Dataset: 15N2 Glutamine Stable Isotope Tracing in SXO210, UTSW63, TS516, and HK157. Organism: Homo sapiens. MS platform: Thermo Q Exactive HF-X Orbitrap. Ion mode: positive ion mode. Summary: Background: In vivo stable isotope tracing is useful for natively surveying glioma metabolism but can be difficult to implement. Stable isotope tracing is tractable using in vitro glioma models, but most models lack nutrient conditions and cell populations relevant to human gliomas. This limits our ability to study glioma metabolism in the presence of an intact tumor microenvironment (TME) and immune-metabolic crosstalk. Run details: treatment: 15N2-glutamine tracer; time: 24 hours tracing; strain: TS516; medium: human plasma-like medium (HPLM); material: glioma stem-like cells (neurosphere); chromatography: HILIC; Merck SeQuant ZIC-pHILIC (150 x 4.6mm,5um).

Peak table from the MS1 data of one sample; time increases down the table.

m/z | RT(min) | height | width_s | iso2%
273.999 | 7.22 | 1.2e5 | 7 | -
417.151 | 7.22 | 1.1e5 | 6 | -
395.169 | 7.22 | 9.6e4 | 6 | -
315.984 | 7.22 | 9.4e4 | 7 | -
295.981 | 7.22 | 8.3e4 | 9 | -
439.133 | 7.22 | 8.1e4 | 5 | -
199.086 | 7.22 | 7.4e4 | 7 | -
300.010 | 7.22 | 7.2e4 | 6 | -
261.097 | 7.22 | 5.8e4 | 8 | -
282.118 | 7.22 | 5.7e4 | 15 | -
477.088 | 7.22 | 5.7e4 | 7 | -
205.068 | 7.22 | 5.4e4 | 8 | -
408.118 | 7.22 | 5.1e4 | 7 | -
276.066 | 7.22 | 5.0e4 | 7 | -
455.107 | 7.22 | 4.8e4 | 6 | -
343.003 | 7.22 | 4.1e4 | 7 | -
311.955 | 7.22 | 2.9e4 | 7 | -
327.029 | 7.22 | 2.7e4 | 5 | -
321.992 | 7.22 | 2.5e4 | 7 | -
154.085 | 7.22 | 2.4e4 | 15 | -
146.081 | 7.22 | 2.3e4 | 15 | -
119.081 | 7.22 | 2.1e4 | 15 | -
85.028 | 7.22 | 2.1e4 | 19 | -
786.162 | 7.24 | 5.5e4 | 11 | -
331.958 | 7.24 | 4.4e4 | 8 | -
461.114 | 7.24 | 4.0e4 | 6 | -
72.081 | 7.24 | 4.0e4 | 9 | -
176.139 | 7.24 | 3.6e4 | 11 | -
465.142 | 7.24 | 3.5e4 | 23 | -
396.841 | 7.24 | 3.3e4 | 16 | -
389.917 | 7.24 | 2.7e4 | 6 | -
185.128 | 7.24 | 2.2e4 | 11 | -
337.887 | 7.24 | 2.1e4 | 16 | -
198.139 | 7.26 | 1.3e5 | 12 | -
160.107 | 7.26 | 9.1e4 | 11 | -
278.029 | 7.26 | 3.6e4 | 9 | -
206.066 | 7.26 | 3.5e4 | 4 | -
166.053 | 7.28 | 4.9e4 | 7 | -
98.920 | 7.28 | 3.9e4 | 9 | -
419.314 | 7.30 | 2.6e4 | 11 | -
114.892 | 7.32 | 1.2e5 | 14 | -
203.052 | 7.32 | 3.7e4 | 16 | -
225.042 | 7.32 | 3.7e4 | 16 | -
239.094 | 7.34 | 1.1e5 | 54 | -
149.956 | 7.34 | 7.7e4 | 14 | -
267.004 | 7.34 | 3.3e4 | 18 | -
147.022 | 7.34 | 2.9e4 | 16 | -
119.104 | 7.36 | 2.7e5 | 13 | -
82.945 | 7.36 | 1.4e5 | 20 | -
133.982 | 7.36 | 1.3e5 | 17 | -
114.893 | 7.36 | 7.3e4 | 16 | -
202.037 | 7.36 | 7.1e4 | 6 | -
290.110 | 7.36 | 4.3e4 | 19 | -
165.930 | 7.36 | 3.5e4 | 13 | -
422.957 | 7.36 | 3.4e4 | 16 | -
307.025 | 7.36 | 2.9e4 | 6 | -
424.994 | 7.36 | 2.8e4 | 19 | -
130.086 | 7.36 | 2.2e4 | 8 | -
292.034 | 7.36 | 2.2e4 | 26 | -
374.902 | 7.36 | 2.1e4 | 27 | -
170.032 | 7.38 | 2.1e5 | 4 | -
98.919 | 7.38 | 1.4e5 | 22 | -
157.077 | 7.38 | 1.2e5 | 13 | -
74.060 | 7.38 | 5.7e4 | 18 | -
251.030 | 7.38 | 2.7e4 | 15 | -
261.975 | 7.38 | 2.2e4 | 6 | -
212.838 | 7.38 | 2.2e4 | 14 | -
276.143 | 7.40 | 5.9e4 | 5 | -
170.854 | 7.40 | 2.2e4 | 14 | -
213.098 | 7.42 | 6.2e4 | 5 | -
149.023 | 7.46 | 3.3e5 | 71 | -
131.679 | 7.47 | 2.6e5 | 10 | -
132.475 | 7.47 | 2.3e5 | 11 | -
433.142 | 7.47 | 2.2e5 | 7 | -
115.050 | 7.47 | 1.7e5 | 9 | -
365.067 | 7.49 | 1.2e5 | 10 | -
438.177 | 7.51 | 2.6e5 | 6 | -
224.841 | 7.51 | 2.2e5 | 13 | -
300.860 | 7.51 | 2.0e5 | 9 | -
403.023 | 7.51 | 1.9e5 | 9 | -
77.626 | 7.51 | 1.1e5 | 9 | -
77.581 | 7.51 | 1.1e5 | 11 | -
361.039 | 7.53 | 3.1e5 | 8 | -
98.984 | 7.53 | 1.7e5 | 9 | -
152.022 | 7.53 | 1.7e5 | 9 | -
431.084 | 7.53 | 1.5e5 | 15 | -
77.637 | 7.55 | 1.1e5 | 11 | -
385.152 | 7.57 | 1.2e5 | 5 | -
186.033 | 7.57 | 1.0e5 | 10 | -
90.070 | 7.59 | 1.8e5 | 10 | -
90.039 | 7.61 | 3.3e5 | 7 | -
90.071 | 7.61 | 3.2e5 | 7 | -
180.003 | 7.61 | 2.8e5 | 7 | -
215.124 | 7.61 | 2.7e5 | 8 | -
140.001 | 7.61 | 1.1e5 | 7 | -
120.068 | 7.61 | 1.0e5 | 6 | -
74.060 | 7.63 | 3.6e5 | 7 | -
90.057 | 7.63 | 2.1e5 | 5 | -
307.025 | 7.63 | 1.1e5 | 5 | -
170.096 | 7.63 | 7.3e4 | 3 | -
